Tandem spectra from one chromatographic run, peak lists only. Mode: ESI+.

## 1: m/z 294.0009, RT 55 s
# Peak m/z  Rel. Int. %
222.0165  17
238.0111  21
247.9956  12
266.0059  100

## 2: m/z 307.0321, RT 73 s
# Peak m/z  Rel. Int. %
180.0233  4
198.0338  12
238.0111  100
256.0216  25
266.0058  16
279.0378  8
284.0152  33
307.0318  32

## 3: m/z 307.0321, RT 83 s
# Peak m/z  Rel. Int. %
180.0234  4
198.0341  12
238.0111  100
256.0213  25
266.0057  19
279.0372  9
284.0150  28
307.0322  38

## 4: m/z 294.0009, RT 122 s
# Peak m/z  Rel. Int. %
222.0164  17
238.0114  22
247.9955  10
266.0059  100

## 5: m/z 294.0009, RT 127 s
# Peak m/z  Rel. Int. %
222.0165  16
238.0110  23
247.9949  11
266.0058  100

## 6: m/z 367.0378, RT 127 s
# Peak m/z  Rel. Int. %
143.0104  3
145.9706  3
158.0249  12
232.0037  95
247.0183  14
265.9914  22
303.0381  3
321.0298  3
349.0256  39
367.0364  100

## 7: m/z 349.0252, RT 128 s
# Peak m/z  Rel. Int. %
77.8759  4
82.9855  3
85.9474  3
93.8573  3
95.9540  3
97.9579  3
106.9692  4
175.9276  4
228.8739  4
238.0116  9
261.0275  5
263.0416  18
277.0237  7
277.0550  5
279.0361  17
280.0023  15
282.0196  8
289.0578  24
303.0408  12
306.0069  7
321.0266  38
323.0444  5
326.0439  6
331.0151  5
349.0259  100

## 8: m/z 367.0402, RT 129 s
# Peak m/z  Rel. Int. %
145.9708  3
158.0246  10
232.0038  100
247.0181  11
265.9912  18
277.9879  4
279.0374  4
303.0214  3
321.0125  4
349.0251  8
365.0200  17
367.0392  36

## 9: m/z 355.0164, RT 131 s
# Peak m/z  Rel. Int. %
307.0378  15
335.0099  15
353.0203  100

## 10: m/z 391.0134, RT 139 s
# Peak m/z  Rel. Int. %
149.0232  10
167.0339  1
184.7784  1
290.0616  1
350.0287  2
353.3317  1
367.0357  2
368.0385  13
391.0135  100

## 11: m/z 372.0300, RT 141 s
# Peak m/z  Rel. Int. %
324.0263  5
326.0232  9
344.0369  6
352.0235  36
370.0352  100
372.0294  17

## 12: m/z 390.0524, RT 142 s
# Peak m/z  Rel. Int. %
263.0428  10
289.0579  11
321.0278  5
323.0462  3
349.0258  20
367.0359  100

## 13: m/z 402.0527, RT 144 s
# Peak m/z  Rel. Int. %
337.0223  4
365.0201  28
383.0308  100
385.0265  22

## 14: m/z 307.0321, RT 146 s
# Peak m/z  Rel. Int. %
180.0232  5
198.0343  10
238.0110  100
256.0213  22
266.0059  16
279.0378  12
284.0139  19
307.0319  37

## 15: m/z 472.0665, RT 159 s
# Peak m/z  Rel. Int. %
88.0215  6
134.0268  4
136.0426  100
219.9884  3
222.0220  33
223.0571  11
287.0483  4
305.0587  10
321.0367  4
337.0299  4
339.0465  4
472.0673  4

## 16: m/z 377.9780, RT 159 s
# Peak m/z  Rel. Int. %
289.0088  100
291.9885  6
293.0043  7
301.0093  5
307.0190  16
320.9993  17
333.9889  21

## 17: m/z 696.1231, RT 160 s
# Peak m/z  Rel. Int. %
168.0090  60
243.0990  12
256.1067  3
273.9597  4
300.1325  4
311.0334  86
319.1511  17
355.0603  15
373.0707  69
400.9686  79
416.0551  4
434.0243  24
533.0389  9
595.0750  19
696.1229  100

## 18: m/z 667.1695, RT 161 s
# Peak m/z  Rel. Int. %
229.8638  1
288.6951  1
389.0175  19
398.9176  1
407.0267  1
411.2657  1
412.4770  1
444.0342  2
605.1324  10
667.1696  100

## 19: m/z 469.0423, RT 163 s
# Peak m/z  Rel. Int. %
274.9930  6
289.0087  81
291.9957  5
293.0035  9
300.0008  5
307.0197  13
320.9990  13
333.9887  100
352.0005  6
365.9780  4
377.9776  10
395.9889  26

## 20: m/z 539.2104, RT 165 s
# Peak m/z  Rel. Int. %
143.0315  16
178.0462  4
297.0800  12
298.0877  100
299.0956  30
539.2102  5

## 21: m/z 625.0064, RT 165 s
# Peak m/z  Rel. Int. %
168.0090  45
200.0138  12
229.0170  26
304.9412  3
400.9684  100
417.9709  72
606.9949  14

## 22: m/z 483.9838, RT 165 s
# Peak m/z  Rel. Int. %
146.0598  41
180.0476  3
260.9534  14
277.9572  25
278.9341  4
278.9642  100
279.9724  8
281.9518  3
406.0085  8
439.9936  33
483.9867  9

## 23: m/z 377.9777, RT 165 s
# Peak m/z  Rel. Int. %
289.0086  100
291.9910  5
293.0038  6
307.0197  14
320.9989  14
333.9886  22

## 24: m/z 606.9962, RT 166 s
# Peak m/z  Rel. Int. %
168.0088  19
200.0141  17
229.0167  35
400.9686  100
606.9947  9

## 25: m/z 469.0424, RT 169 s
# Peak m/z  Rel. Int. %
289.0086  86
291.9952  3
293.0042  8
307.0195  13
320.9994  12
333.9884  100
352.0030  3
377.9765  6
395.9901  24

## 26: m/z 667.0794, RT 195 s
# Peak m/z  Rel. Int. %
204.0475  6
243.9857  40
245.0738  27
267.0561  32
301.0445  4
345.0336  100

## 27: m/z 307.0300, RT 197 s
# Peak m/z  Rel. Int. %
198.0339  11
238.0112  100
256.0216  16
266.0059  15
279.0373  8
283.9622  6
284.0149  24
307.0322  35

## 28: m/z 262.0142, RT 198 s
# Peak m/z  Rel. Int. %
141.9932  98
143.0101  26
194.0125  7
262.0141  100

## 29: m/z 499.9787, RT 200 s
# Peak m/z  Rel. Int. %
120.0443  8
146.0599  71
178.0320  56
179.0397  50
224.0375  5
249.9618  4
274.9930  9
291.9938  4
293.0011  6
319.0158  4
350.9883  10
351.9961  32
368.9572  10
378.0117  5
379.0196  9
411.9993  100
455.9888  6
499.9787  7

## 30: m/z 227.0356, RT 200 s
# Peak m/z  Rel. Int. %
88.9857  3
106.9962  3
120.0443  31
121.0477  63
122.0503  2
123.0521  3
179.0353  10
180.0271  5
181.0308  41
209.0458  10
227.0362  100

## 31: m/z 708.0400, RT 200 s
# Peak m/z  Rel. Int. %
176.0014  9
194.0121  29
212.0226  5
224.0372  8
261.9840  9
279.9945  100
298.0049  36
485.0141  62

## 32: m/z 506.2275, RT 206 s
# Peak m/z  Rel. Int. %
140.0340  4
191.0816  100
197.0959  3
207.1167  6
217.0842  4
225.1272  4
253.1212  6
263.0896  68
324.1953  6
367.2022  5
385.2117  70
506.2276  19

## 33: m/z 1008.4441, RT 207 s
# Peak m/z  Rel. Int. %
120.0804  3
142.0626  10
256.1047  12
257.0888  5
275.0996  13
301.1521  5
327.1421  29
358.1537  5
376.1638  15
398.2023  5
399.1283  17
404.1580  9
422.1676  40
471.2391  3
489.2472  21
517.2350  4
535.2521  28
602.2974  3
632.3038  84
651.2391  3
752.2989  5
911.3835  4
1008.4434  100

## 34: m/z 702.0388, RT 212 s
# Peak m/z  Rel. Int. %
94.0651  9
100.0214  4
102.0370  13
128.0527  34
146.0269  38
172.0423  5
190.0319  21
191.0397  7
219.0588  16
223.0117  10
247.0896  63
274.9925  7
276.9309  4
277.9387  3
289.0087  100
291.0779  3
293.0033  14
294.9409  8
298.9935  4
300.0009  7
301.0087  8
307.0189  18
320.9984  14
324.0591  5
325.0670  62
333.9886  81
351.9986  3
377.9780  9
378.9863  30
395.9889  4
702.0378  4

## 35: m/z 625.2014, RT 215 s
# Peak m/z  Rel. Int. %
190.0319  5
246.0014  37
269.0715  3
301.1404  21
347.0493  100

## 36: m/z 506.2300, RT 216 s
# Peak m/z  Rel. Int. %
136.0425  3
191.0816  100
197.0965  3
207.1163  7
217.0845  3
253.1209  3
263.0897  64
324.1957  8
385.2122  66
506.2273  22

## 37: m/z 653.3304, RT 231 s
# Peak m/z  Rel. Int. %
86.0965  4
116.0706  12
181.0981  3
225.1281  3
229.1548  8
296.1236  86
397.1868  100
425.1814  42

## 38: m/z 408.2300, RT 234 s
# Peak m/z  Rel. Int. %
112.0368  3
319.2239  6
333.2031  7
390.2620  69
408.2352  100

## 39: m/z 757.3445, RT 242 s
# Peak m/z  Rel. Int. %
141.0697  6
165.0696  3
166.0776  7
179.0853  6
181.1010  100
195.1167  14
223.1116  5
241.1221  10
277.1137  28

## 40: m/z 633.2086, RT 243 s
# Peak m/z  Rel. Int. %
141.0693  14
169.1002  9
181.1003  6
183.1166  43
184.0975  9
207.1172  27
213.1239  10
225.1272  47
227.1392  13
243.1380  14
259.1120  6
260.1378  7
292.0903  100
293.0985  93
316.6656  6
357.0888  8
391.0746  25
535.2278  28

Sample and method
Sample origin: Pseudomonas
Acquired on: Q Exactive
Fraction: 2
Project: Fractions Pseudomonas
